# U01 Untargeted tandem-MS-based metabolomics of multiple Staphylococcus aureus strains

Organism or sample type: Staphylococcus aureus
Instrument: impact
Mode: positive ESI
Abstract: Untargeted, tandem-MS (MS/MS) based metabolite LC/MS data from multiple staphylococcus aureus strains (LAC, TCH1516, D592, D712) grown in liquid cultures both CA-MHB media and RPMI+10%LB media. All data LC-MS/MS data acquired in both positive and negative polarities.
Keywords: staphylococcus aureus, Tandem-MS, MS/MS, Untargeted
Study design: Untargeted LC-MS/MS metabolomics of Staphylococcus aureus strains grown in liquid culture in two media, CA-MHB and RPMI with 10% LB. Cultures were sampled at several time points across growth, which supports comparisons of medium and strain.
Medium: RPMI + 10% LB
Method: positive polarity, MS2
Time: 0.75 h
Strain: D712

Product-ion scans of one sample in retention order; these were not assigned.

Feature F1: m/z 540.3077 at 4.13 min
86.0948	4
126.0528	4
126.0890	5
141.1008	9
155.1176	16
167.1164	4
183.1118	13
183.1474	11
195.1124	10
200.1380	66
201.1421	7
211.1429	14
215.1383	100
216.1415	12
228.1327	9
230.1130	4
280.2037	4
294.1796	7
308.1959	17
312.1903	8
316.1875	5
365.2191	4
391.2310	10
409.2442	14
422.2384	4
426.2737	7
440.2525	6
537.3016	11

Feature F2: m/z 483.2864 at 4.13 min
86.0964	6
129.1009	4
155.0806	5
181.1044	6
183.1469	37
195.1121	6
199.1079	5
211.1413	32
212.1003	5
215.1375	100
216.1399	14
230.1130	7
266.1221	5
268.1634	6
284.1199	4
294.1766	8
295.1756	4
302.1520	5
308.1968	18
312.1865	7
316.1839	7
337.2233	4
365.2211	4
391.2330	22
392.2383	4
409.2451	13
410.2411	5
426.2679	11

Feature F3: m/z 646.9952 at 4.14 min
104.0525	18
120.0802	25
155.0900	30
183.1488	27
195.1154	20
212.1380	23
217.0852	28
226.1148	48
235.1176	36
244.1325	24
266.1250	44
278.1518	26
296.1595	32
323.1676	38
331.1613	72
341.1782	19
363.1773	39
377.2150	25
419.7215	51
428.2112	100
429.2173	26
468.7501	17
558.2896	19
567.2956	24
573.3153	21
616.8394	40
617.3347	19
628.2946	27

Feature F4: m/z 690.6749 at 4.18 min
120.0787	27
183.1481	11
195.1120	16
212.1373	15
216.0933	16
217.0819	16
226.1180	21
229.1558	10
235.1187	16
269.1065	28
278.1474	26
296.1574	18
323.1712	30
331.1593	49
363.1755	14
380.1703	21
395.2234	17
397.1602	20
428.2116	100
429.2180	23
430.2204	12
485.2449	20
526.2724	16
623.8078	11
624.3098	12
673.3445	24
682.3528	23
682.8508	21

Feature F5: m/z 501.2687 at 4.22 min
127.0861	26
136.0745	82
137.0770	10
155.0799	27
169.1328	48
170.1344	5
181.0952	31
193.0977	6
197.1285	35
199.1088	6
209.0919	11
215.1373	100
216.1416	10
227.0998	7
230.1145	8
241.0796	6
254.1525	5
255.1315	5
258.0739	6
258.1083	13
272.1608	16
275.1004	9
292.1270	32
310.2110	7
338.1311	9
355.1601	5
367.2347	5
421.1685	16

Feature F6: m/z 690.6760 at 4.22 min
101.0689	12
104.0519	17
120.0798	16
195.1123	17
216.0944	12
217.0806	15
226.1179	27
229.1535	19
235.1168	16
269.1043	29
278.1499	12
314.1333	18
323.1706	33
331.1594	58
332.1607	14
341.1826	13
363.1750	15
367.2294	14
380.1704	17
395.2271	20
397.1653	17
428.2132	100
429.2141	24
526.2689	15
573.3103	14
623.8078	15
673.3368	15
682.3403	15

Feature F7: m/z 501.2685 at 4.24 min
127.0840	23
133.0593	12
136.0728	51
155.0786	31
169.1325	43
181.0956	33
197.1280	52
198.1279	22
209.0925	17
213.0867	29
215.1380	100
216.1420	20
226.1181	59
227.1034	15
230.1122	77
241.0777	16
258.1059	12
272.1612	22
273.1661	10
275.0993	16
292.1277	44
325.1889	18
338.1340	13
339.2029	19
371.1918	10
421.1724	22
438.2790	12
468.2424	32

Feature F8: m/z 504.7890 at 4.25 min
101.0687	6
115.0846	7
133.0587	6
136.0742	8
169.1295	7
181.0964	4
197.1255	12
198.1213	10
213.0859	30
214.1521	5
215.1386	6
226.1178	65
229.1551	11
230.1121	100
231.1144	13
242.1461	6
243.1351	10
307.1791	6
325.1855	14
339.1993	25
340.2035	9
371.1882	5
410.2802	4
438.2700	14
440.2509	9
451.2232	4
468.2448	31
469.2503	10

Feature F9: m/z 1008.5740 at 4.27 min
197.1270	6
226.1172	13
230.1131	15
325.1866	7
329.1884	5
339.2049	13
341.1830	6
438.2682	10
440.2477	4
468.2481	13
469.2735	5
554.3582	4
567.3134	29
568.3264	7
581.3279	25
582.3326	6
652.4067	13
653.4155	5
680.4051	59
681.4141	16
682.4079	11
751.4771	7
752.4819	6
779.3688	5
779.4711	100
780.4773	41
781.4761	14
1008.5818	93

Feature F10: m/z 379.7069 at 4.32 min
118.0843	11
120.0795	19
141.1006	8
143.1174	14
144.1217	3
169.0956	16
169.1318	7
171.1121	15
172.1121	3
183.1130	14
197.1271	9
199.1072	31
200.1101	5
217.1319	100
218.1369	13
227.1035	26
228.1006	3
229.1183	22
245.1262	44
245.1657	5
246.1286	8
268.1624	21
298.1513	7
316.1629	5
326.1698	7
342.1745	4
344.1793	12
345.1843	5

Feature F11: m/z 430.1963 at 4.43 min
116.0700	9
129.0990	9
147.0808	8
159.0847	9
167.0809	11
173.1255	12
201.1210	6
211.1381	8
244.1289	12
252.1232	7
261.1226	14
287.1587	26
296.1571	7
310.1546	18
316.1433	22
324.1254	7
330.1428	13
366.1953	7
371.6586	6
380.6604	100
381.1642	47
381.6748	14
383.1953	10
397.2125	6
405.1842	7
407.1923	11
423.1901	12
430.1939	42

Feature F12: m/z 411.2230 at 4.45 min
84.0469	5
102.0540	9
127.0862	17
136.0756	4
155.0813	17
167.0829	15
169.1320	100
170.1406	5
195.0774	12
197.1240	22
213.0696	4
213.0912	14
215.1379	42
216.1409	5
223.0661	4
226.1143	4
241.0817	6
242.0897	3
254.1567	3
270.1707	3
272.1578	10
292.1271	3
300.1429	3
310.2097	4
323.2114	3
338.1335	12
367.2357	20
409.2062	8
